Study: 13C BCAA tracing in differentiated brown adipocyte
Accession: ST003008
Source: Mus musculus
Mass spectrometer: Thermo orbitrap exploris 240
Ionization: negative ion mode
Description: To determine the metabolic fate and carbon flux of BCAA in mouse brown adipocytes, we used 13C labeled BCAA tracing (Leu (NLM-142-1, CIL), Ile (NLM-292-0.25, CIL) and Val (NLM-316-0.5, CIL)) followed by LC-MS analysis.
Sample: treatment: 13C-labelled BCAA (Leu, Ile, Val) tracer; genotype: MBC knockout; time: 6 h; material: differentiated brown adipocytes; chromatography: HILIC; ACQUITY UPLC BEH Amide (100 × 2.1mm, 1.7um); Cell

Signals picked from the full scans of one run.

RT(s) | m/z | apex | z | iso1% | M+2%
183 | 122.0726 | 6.3e5 | - | - | -
183 | 119.0170 | 2.4e5 | - | - | -
183 | 91.0400 | 1.8e5 | - | - | -
183 | 332.1467 | 1.3e5 | - | - | -
183 | 288.0895 | 7.8e4 | - | - | -
183 | 305.0233 | 7.7e4 | - | - | -
183 | 121.0314 | 7.4e4 | - | - | -
184 | 117.0558 | 2.9e5 | - | - | -
184 | 223.0201 | 2.5e5 | 1 | 8 | -
184 | 243.0962 | 1.9e5 | 1 | 20 | -
184 | 267.1087 | 1.0e5 | - | - | -
184 | 503.2071 | 8.8e4 | - | - | -
184 | 259.0438 | 8.6e4 | - | - | -
184 | 173.9575 | 8.2e4 | - | - | -
184 | 172.9579 | 6.3e5 | - | - | -
184 | 143.9915 | 2.0e5 | - | - | -
184 | 281.0892 | 1.5e5 | - | - | -
184 | 104.0620 | 9.9e4 | - | - | -
184 | 95.0251 | 7.2e4 | - | - | -
184 | 114.9363 | 6.4e4 | - | - | -
185 | 287.0862 | 4.6e5 | - | - | -
185 | 71.0139 | 2.9e5 | - | - | -
185 | 190.0180 | 2.8e5 | - | - | -
185 | 389.1150 | 1.9e5 | 1 | 26 | -
185 | 485.1602 | 1.4e5 | 1 | 24 | -
185 | 300.0397 | 1.3e5 | - | - | -
185 | 403.1000 | 1.1e5 | - | - | -
185 | 265.0750 | 8.5e4 | - | - | -
185 | 283.0287 | 7.3e4 | - | - | -
186 | 201.0256 | 9.8e5 | 1 | 14 | 7
186 | 204.0666 | 3.7e5 | 1 | 15 | -
186 | 156.0014 | 1.4e5 | - | - | -
186 | 392.0895 | 1.1e5 | - | - | -
186 | 101.9809 | 1.0e5 | - | - | -
186 | 113.9914 | 7.6e4 | - | - | -
186 | 103.0586 | 6.6e4 | - | - | -
187 | 232.9248 | 2.1e5 | - | - | -
187 | 310.9022 | 7.9e4 | - | - | -
188 | 232.9791 | 9.5e4 | - | - | -
188 | 299.0064 | 8.3e4 | - | - | -
188 | 206.9944 | 6.5e4 | - | - | -
189 | 149.0456 | 5.3e5 | - | - | -
189 | 209.0667 | 3.3e5 | 1 | 9 | -
189 | 209.9690 | 2.9e5 | - | - | -
189 | 236.9924 | 2.3e5 | - | - | -
189 | 99.0064 | 1.3e5 | - | - | -
189 | 254.9487 | 8.1e4 | - | - | -
189 | 179.0381 | 3.7e5 | - | - | -
189 | 126.9872 | 1.0e5 | - | - | -
189 | 156.9986 | 9.9e4 | - | - | -
189 | 202.0292 | 7.8e4 | - | - | -
190 | 341.1449 | 1.9e5 | - | - | -
190 | 196.9944 | 1.2e5 | - | - | -
190 | 109.0408 | 1.1e5 | - | - | -
191 | 111.0201 | 9.1e5 | 1 | 6 | -
191 | 129.0558 | 3.2e5 | - | - | -
191 | 121.0507 | 1.9e5 | - | - | -
191 | 181.0718 | 1.7e5 | - | - | -
191 | 235.9738 | 1.3e5 | - | - | -
192 | 97.0659 | 2.8e5 | - | - | -
192 | 225.9268 | 1.3e5 | - | - | -
192 | 141.0558 | 1.2e5 | - | - | -
192 | 204.9245 | 1.1e5 | - | - | -
192 | 159.1027 | 8.7e4 | - | - | -
192 | 223.0587 | 7.6e4 | - | - | -
193 | 305.0968 | 9.8e5 | 1 | 15 | -
193 | 185.0222 | 2.9e5 | - | - | -
193 | 167.8364 | 2.0e5 | - | - | -
193 | 187.0193 | 1.0e5 | - | - | -
193 | 179.9026 | 1.0e5 | - | - | -
193 | 198.9077 | 8.1e4 | - | - | -
194 | 116.9725 | 3.9e5 | - | - | -
194 | 177.9056 | 1.5e5 | - | - | -
194 | 118.9696 | 1.2e5 | - | - | -
194 | 135.9210 | 1.2e5 | - | - | -
194 | 331.1169 | 6.3e4 | - | - | -
194 | 235.8644 | 6.3e4 | - | - | -
194 | 121.9441 | 3.8e5 | - | - | -
194 | 223.0824 | 3.2e5 | - | - | -
194 | 498.2897 | 2.9e5 | 1 | 30 | -
194 | 202.0736 | 2.7e5 | - | - | -
194 | 192.9586 | 1.8e5 | - | - | -
194 | 173.0041 | 1.8e5 | - | - | -
194 | 344.1194 | 1.6e5 | - | - | -
194 | 182.9500 | 1.4e5 | - | - | -
194 | 225.0260 | 1.4e5 | - | - | -
194 | 157.0272 | 1.1e5 | - | - | -
194 | 483.2730 | 1.1e5 | - | - | -
194 | 367.1079 | 1.0e5 | - | - | -
194 | 365.0705 | 1.0e5 | - | - | -
195 | 323.1074 | 5.9e5 | - | - | -
195 | 317.1011 | 5.8e5 | 1 | 11 | 29
195 | 304.1127 | 5.1e5 | 1 | 16 | -
195 | 370.1075 | 4.4e5 | - | - | -
195 | 150.8867 | 3.2e5 | - | - | -
195 | 226.0125 | 3.2e5 | - | - | -
195 | 152.8837 | 3.2e5 | - | - | -
195 | 359.0834 | 2.5e5 | - | - | -
195 | 481.2573 | 2.4e5 | - | - | -
195 | 260.0348 | 2.0e5 | - | - | -
195 | 228.0282 | 1.9e5 | - | - | -
195 | 171.8887 | 1.8e5 | - | - | -
195 | 176.9811 | 1.7e5 | - | - | -
195 | 223.0289 | 1.5e5 | - | - | -
195 | 210.8423 | 1.2e5 | - | - | -
195 | 154.8808 | 1.1e5 | - | - | -
195 | 256.9943 | 1.1e5 | - | - | -
195 | 247.0218 | 1.1e5 | - | - | -
195 | 173.8857 | 1.0e5 | - | - | -
195 | 220.9711 | 1.0e5 | - | - | -
195 | 199.0018 | 1.0e5 | - | - | -
195 | 228.0096 | 1.0e5 | - | - | -
195 | 329.1528 | 1.0e5 | - | - | -
195 | 208.8454 | 9.8e4 | - | - | -
195 | 164.8393 | 9.1e4 | - | - | -
195 | 340.0888 | 8.7e4 | - | - | -
195 | 268.8011 | 8.6e4 | - | - | -
195 | 168.9141 | 8.5e4 | - | - | -
195 | 214.0291 | 8.4e4 | - | - | -
195 | 269.9896 | 8.1e4 | - | - | -
195 | 311.1019 | 7.8e4 | - | - | -
195 | 210.9464 | 7.4e4 | - | - | -
195 | 212.0308 | 7.3e4 | - | - | -
195 | 152.9367 | 7.3e4 | - | - | -
195 | 170.8332 | 7.3e4 | - | - | -
195 | 178.9782 | 7.1e4 | - | - | -
195 | 233.9183 | 7.1e4 | - | - | -
195 | 190.0258 | 7.1e4 | - | - | -
195 | 168.8575 | 7.0e4 | - | - | -
195 | 271.1585 | 6.8e4 | - | - | -
195 | 254.9972 | 6.8e4 | - | - | -
195 | 166.8605 | 6.8e4 | - | - | -
195 | 186.9246 | 6.7e4 | - | - | -
195 | 211.0018 | 6.4e4 | - | - | -
196 | 108.9020 | 5.3e5 | - | - | -
196 | 130.9573 | 4.2e5 | - | - | -
196 | 110.8991 | 4.0e5 | - | - | -
196 | 128.9992 | 3.5e5 | - | - | -
196 | 96.9698 | 2.8e5 | - | - | -
196 | 332.0593 | 2.3e5 | 1 | 12 | 39
196 | 163.8403 | 2.3e5 | - | - | -
196 | 130.9963 | 2.0e5 | - | - | -
196 | 229.0121 | 1.6e5 | - | - | -
196 | 161.0357 | 1.4e5 | - | - | -
196 | 162.8425 | 1.0e5 | - | - | -
196 | 98.9668 | 9.8e4 | - | - | -
196 | 301.0698 | 9.7e4 | - | - | -
196 | 175.0013 | 8.5e4 | - | - | -
196 | 231.0277 | 8.1e4 | - | - | -
196 | 204.8253 | 7.6e4 | - | - | -
196 | 197.0386 | 7.0e4 | - | - | -
197 | 96.9221 | 4.3e5 | - | - | -
197 | 146.8668 | 3.8e5 | - | - | -
197 | 144.8697 | 3.2e5 | - | - | -
197 | 165.8374 | 2.3e5 | - | - | -
197 | 173.0042 | 1.8e5 | - | - | -
197 | 132.9544 | 1.5e5 | - | - | -
197 | 148.8639 | 1.4e5 | - | - | -
197 | 127.0152 | 7.8e4 | - | - | -
198 | 155.9112 | 6.2e5 | - | - | -
198 | 134.8947 | 5.1e5 | - | - | -
198 | 157.9082 | 5.0e5 | - | - | -
198 | 116.0040 | 4.4e5 | - | - | -
198 | 118.0010 | 3.0e5 | - | - | -
198 | 217.1290 | 1.5e5 | - | - | -
198 | 159.9055 | 1.2e5 | - | - | -
198 | 211.1088 | 1.1e5 | - | - | -
198 | 509.2887 | 8.5e5 | 1 | 26 | -
198 | 129.0139 | 4.3e5 | - | - | -
198 | 167.8367 | 3.6e5 | - | - | -
198 | 341.0728 | 2.4e5 | 1 | 21 | 42
198 | 171.8319 | 1.3e5 | - | - | -
199 | 127.0168 | 1.0e6 | - | - | -
199 | 128.8922 | 2.4e5 | 1 | 14 | 92
199 | 226.0047 | 9.1e4 | - | - | -
199 | 132.8864 | 8.9e4 | - | - | -
199 | 202.0937 | 6.4e4 | - | - | -
200 | 224.0075 | 2.0e5 | - | - | -
200 | 171.0042 | 1.9e5 | - | - | -
200 | 97.9650 | 1.8e5 | - | - | -
200 | 169.0072 | 1.7e5 | - | - | -
200 | 222.0104 | 1.5e5 | - | - | -
200 | 200.9318 | 8.6e4 | - | - | -
200 | 495.2729 | 8.5e4 | - | - | -
200 | 198.9347 | 6.9e4 | - | - | -
201 | 202.0726 | 3.1e5 | - | - | -
201 | 483.2731 | 2.3e5 | - | - | -
201 | 202.0705 | 1.3e5 | - | - | -
201 | 202.0885 | 9.0e4 | - | - | -
202 | 481.2574 | 4.8e5 | - | - | -
202 | 280.0367 | 2.0e5 | - | - | -
202 | 500.9876 | 8.8e4 | - | - | -
202 | 347.0812 | 8.2e4 | - | - | -
202 | 296.1272 | 7.1e4 | - | - | -
202 | 834.0131 | 6.4e4 | - | - | -
203 | 215.0328 | 7.4e5 | 1 | 7 | 34
203 | 225.0981 | 5.1e5 | 1 | 11 | -
203 | 229.1346 | 2.2e5 | - | - | -
203 | 250.9765 | 1.4e5 | - | - | -
203 | 327.4861 | 1.3e5 | - | - | -
203 | 287.0906 | 1.3e5 | - | - | -
203 | 460.9924 | 1.2e5 | - | - | -
203 | 464.9864 | 1.0e5 | 1 | 35 | 42
203 | 358.1270 | 1.0e5 | - | - | -
203 | 210.9317 | 1.0e5 | - | - | -
203 | 299.9858 | 1.0e5 | - | - | -
203 | 358.9796 | 7.0e4 | - | - | -
203 | 658.0003 | 6.7e4 | - | - | -
203 | 135.8948 | 6.6e4 | - | - | -
203 | 847.3509 | 6.6e4 | - | - | -
203 | 202.0825 | 5.8e5 | 1 | 21 | -
203 | 202.0864 | 3.0e5 | - | - | -
203 | 248.9794 | 2.3e5 | - | - | -
203 | 301.9828 | 1.9e5 | - | - | -
203 | 694.6674 | 1.9e5 | - | - | -
203 | 462.9894 | 1.8e5 | - | - | -
203 | 356.9825 | 1.7e5 | - | - | -
203 | 199.9704 | 1.3e5 | - | - | -
203 | 246.9824 | 1.2e5 | - | - | -
203 | 515.9927 | 1.1e5 | 1 | 33 | 73
203 | 286.9122 | 8.4e4 | - | - | -
203 | 801.3392 | 7.7e4 | - | - | -
203 | 490.4896 | 7.1e4 | - | - | -
203 | 110.9169 | 6.8e4 | - | - | -
203 | 846.0180 | 6.4e4 | 1 | 47 | -
203 | 332.4786 | 6.4e4 | - | - | -
203 | 501.6534 | 6.4e4 | - | - | -
204 | 193.9792 | 9.2e5 | - | - | -
204 | 89.9697 | 6.3e5 | - | - | -
204 | 123.9493 | 3.5e5 | - | - | -
204 | 208.9346 | 2.4e5 | - | - | -
204 | 328.4845 | 2.3e5 | - | - | -
204 | 836.0099 | 2.3e5 | - | - | -
204 | 355.9839 | 1.6e5 | - | - | -
204 | 407.9886 | 8.2e4 | - | - | -
204 | 834.6789 | 7.5e4 | 3 | 92 | -
204 | 212.0335 | 6.9e4 | - | - | -
204 | 697.9955 | 6.7e4 | - | - | -
204 | 496.3277 | 6.5e4 | - | - | -
204 | 426.3222 | 6.3e4 | - | - | -
205 | 87.9726 | 9.2e5 | - | - | -
205 | 125.9464 | 3.9e5 | - | - | -
205 | 329.4831 | 2.7e5 | - | - | -
205 | 74.9402 | 2.3e5 | - | - | -
205 | 694.0020 | 1.7e5 | - | - | -
205 | 693.3362 | 1.2e5 | 1 | 27 | -
205 | 269.0508 | 1.2e5 | - | - | -
205 | 127.9435 | 1.2e5 | - | - | -
205 | 409.9858 | 1.1e5 | - | - | -
205 | 251.0402 | 1.1e5 | - | - | -
205 | 265.1103 | 8.7e4 | - | - | -
205 | 357.9810 | 8.2e4 | - | - | -
205 | 640.3325 | 7.1e4 | - | - | -
205 | 426.9881 | 6.7e4 | - | - | -
206 | 197.9733 | 5.9e5 | - | - | -
206 | 108.9198 | 2.3e5 | - | - | -
206 | 330.4816 | 2.2e5 | - | - | -
206 | 498.9907 | 2.0e5 | - | - | -
206 | 695.3332 | 1.9e5 | - | - | -
206 | 498.3250 | 1.9e5 | 1 | 17 | -
206 | 497.6593 | 1.7e5 | - | - | -
206 | 331.4801 | 1.5e5 | - | - | -
206 | 198.0176 | 1.4e5 | - | - | -
206 | 91.9667 | 1.1e5 | - | - | -
206 | 461.9907 | 7.2e4 | - | - | -
206 | 677.6656 | 6.5e4 | - | - | -
206 | 489.4910 | 6.4e4 | - | - | -
207 | 157.0273 | 7.5e5 | - | - | -
207 | 144.9700 | 5.5e5 | - | - | -
207 | 303.9799 | 1.6e5 | - | - | -
207 | 354.9855 | 1.5e5 | - | - | -
207 | 785.0035 | 1.2e5 | - | - | -
207 | 281.0547 | 1.1e5 | - | - | -
207 | 273.0749 | 7.4e4 | - | - | -
207 | 766.0033 | 6.5e4 | - | - | -
207 | 730.0030 | 6.3e4 | - | - | -
207 | 106.9228 | 2.2e5 | - | - | -
207 | 499.6563 | 2.1e5 | - | - | -
207 | 695.9991 | 1.5e5 | - | - | -
207 | 428.3194 | 6.7e4 | - | - | -
207 | 463.9878 | 6.6e4 | - | - | -
208 | 697.3304 | 1.0e5 | - | - | -
208 | 784.3377 | 1.0e5 | - | - | -
208 | 802.0055 | 7.8e4 | - | - | -
209 | 500.3221 | 1.3e5 | - | - | -
209 | 783.0065 | 8.1e4 | - | - | -
209 | 427.6536 | 8.0e4 | - | - | -
209 | 383.4842 | 6.6e4 | - | - | -
210 | 157.0273 | 9.4e5 | 1 | 5 | 32
210 | 221.0840 | 6.3e4 | - | - | -
211 | 288.0858 | 7.5e5 | - | - | -
211 | 225.0244 | 3.6e5 | - | - | -
211 | 181.0718 | 2.5e5 | - | - | -
211 | 290.0829 | 2.4e5 | - | - | -
211 | 121.0507 | 9.6e4 | - | - | -
211 | 692.6702 | 9.4e4 | - | - | -
211 | 659.3314 | 6.3e4 | - | - | -
212 | 236.0929 | 2.8e5 | - | - | -
212 | 838.0068 | 2.7e5 | - | - | -
212 | 836.5095 | 1.0e5 | - | - | -
212 | 496.9937 | 1.0e5 | - | - | -
212 | 224.0280 | 7.7e4 | - | - | -
212 | 837.5075 | 1.1e5 | - | - | -
212 | 192.9456 | 8.8e4 | - | - | -
212 | 241.2174 | 8.0e4 | - | - | -
212 | 840.6695 | 7.2e4 | - | - | -
213 | 838.6726 | 1.6e5 | - | - | -
213 | 229.1346 | 1.4e5 | - | - | -
214 | 188.9516 | 8.0e5 | 1 | 8 | 68
214 | 836.6756 | 1.6e5 | 3 | 123 | -
214 | 252.9417 | 1.4e5 | - | - | -
214 | 839.3383 | 1.3e5 | - | - | -
214 | 783.6720 | 1.0e5 | - | - | -
214 | 136.8633 | 8.2e4 | - | - | -
214 | 802.6711 | 7.2e4 | - | - | -
215 | 176.0387 | 7.1e5 | - | - | -
215 | 170.9855 | 1.6e5 | - | - | -
215 | 840.0038 | 1.5e5 | - | - | -
215 | 696.6647 | 1.4e5 | - | - | -
215 | 330.9191 | 1.2e5 | 1 | 28 | 52
215 | 134.8662 | 9.7e4 | - | - | -
215 | 289.0891 | 7.7e4 | - | - | -
216 | 135.0759 | 7.3e5 | - | - | -
216 | 120.0569 | 2.8e5 | - | - | -
216 | 179.0487 | 1.4e5 | - | - | -
216 | 838.5060 | 1.1e5 | 2 | 117 | -
216 | 177.9985 | 9.0e4 | - | - | -
216 | 785.6694 | 7.3e4 | - | - | -
217 | 132.8679 | 3.5e5 | - | - | -
217 | 128.0354 | 3.4e5 | - | - | -
217 | 198.9545 | 1.9e5 | - | - | -
217 | 134.8649 | 1.6e5 | - | - | -
217 | 174.9642 | 1.3e5 | - | - | -
217 | 88.0040 | 1.3e5 | - | - | -
217 | 165.0193 | 1.1e5 | - | - | -
217 | 102.0197 | 6.9e4 | - | - | -
217 | 126.0309 | 6.4e4 | - | - | -
217 | 144.9618 | 6.3e4 | - | - | -
217 | 162.9824 | 6.4e5 | - | - | -
217 | 100.0314 | 5.4e5 | - | - | -
217 | 116.0354 | 2.0e5 | - | - | -
217 | 168.9894 | 1.8e5 | - | - | -
217 | 118.9926 | 1.8e5 | - | - | -
217 | 281.2488 | 1.0e5 | - | - | -
217 | 205.0289 | 9.7e4 | - | - | -
217 | 212.9792 | 8.4e4 | - | - | -
217 | 158.9391 | 6.8e4 | - | - | -
218 | 166.0179 | 7.3e5 | - | - | -
218 | 155.9112 | 7.3e5 | - | - | -
218 | 255.2331 | 7.2e5 | 1 | 18 | -
218 | 208.1286 | 7.0e5 | - | - | -
218 | 157.9082 | 6.4e5 | 1 | 18 | 19
218 | 184.9273 | 5.1e5 | - | - | -
218 | 156.9123 | 4.2e5 | - | - | -
218 | 170.0239 | 3.4e5 | - | - | -
218 | 283.2644 | 2.5e5 | - | - | -
218 | 267.0909 | 2.1e5 | - | - | -
218 | 158.9092 | 1.2e5 | - | - | -
218 | 251.0800 | 1.1e5 | - | - | -
218 | 137.0357 | 9.9e4 | - | - | -
218 | 172.0210 | 9.9e4 | - | - | -
218 | 305.0825 | 9.8e4 | - | - | -
218 | 164.8396 | 9.5e4 | - | - | -
218 | 325.0373 | 9.3e4 | - | - | -
218 | 202.1081 | 8.2e4 | - | - | -
218 | 160.9355 | 8.1e4 | - | - | -
218 | 194.9061 | 7.5e4 | - | - | -
218 | 253.2174 | 6.8e4 | - | - | -
218 | 308.0909 | 6.7e4 | - | - | -
219 | 190.0371 | 9.4e5 | 1 | 6 | -
219 | 134.0473 | 9.3e5 | - | - | -
219 | 134.8947 | 6.3e5 | - | - | -
219 | 202.0825 | 4.1e5 | 1 | 15 | -
219 | 365.0147 | 4.0e5 | 1 | 19 | 42
219 | 169.8337 | 3.2e5 | - | - | -
219 | 303.0855 | 2.9e5 | - | - | -
219 | 202.0858 | 2.9e5 | 1 | 21 | -
219 | 323.0403 | 2.8e5 | - | - | -
219 | 358.1270 | 2.6e5 | - | - | -
219 | 214.0206 | 2.2e5 | 1 | 18 | 32
219 | 290.0632 | 2.2e5 | - | - | -
219 | 136.8917 | 2.0e5 | - | - | -
219 | 258.0555 | 1.9e5 | 1 | 17 | -
219 | 96.9698 | 1.9e5 | - | - | -
219 | 530.3023 | 1.9e5 | - | - | -
219 | 462.2991 | 1.8e5 | 1 | 24 | -
219 | 122.0742 | 1.7e5 | - | - | -
219 | 287.0635 | 1.7e5 | - | - | -
219 | 128.9992 | 1.2e5 | - | - | -
219 | 171.8887 | 1.2e5 | - | - | -
219 | 171.8319 | 1.2e5 | - | - | -
219 | 329.0386 | 1.0e5 | - | - | -
219 | 129.0307 | 1.0e5 | - | - | -
219 | 194.0571 | 9.6e4 | - | - | -
219 | 558.3344 | 9.4e4 | 1 | 29 | -
219 | 189.1134 | 9.4e4 | - | - | -
219 | 152.8837 | 9.3e4 | - | - | -
219 | 223.0218 | 9.1e4 | - | - | -
219 | 227.2018 | 8.8e4 | - | - | -
219 | 360.1241 | 8.7e4 | - | - | -
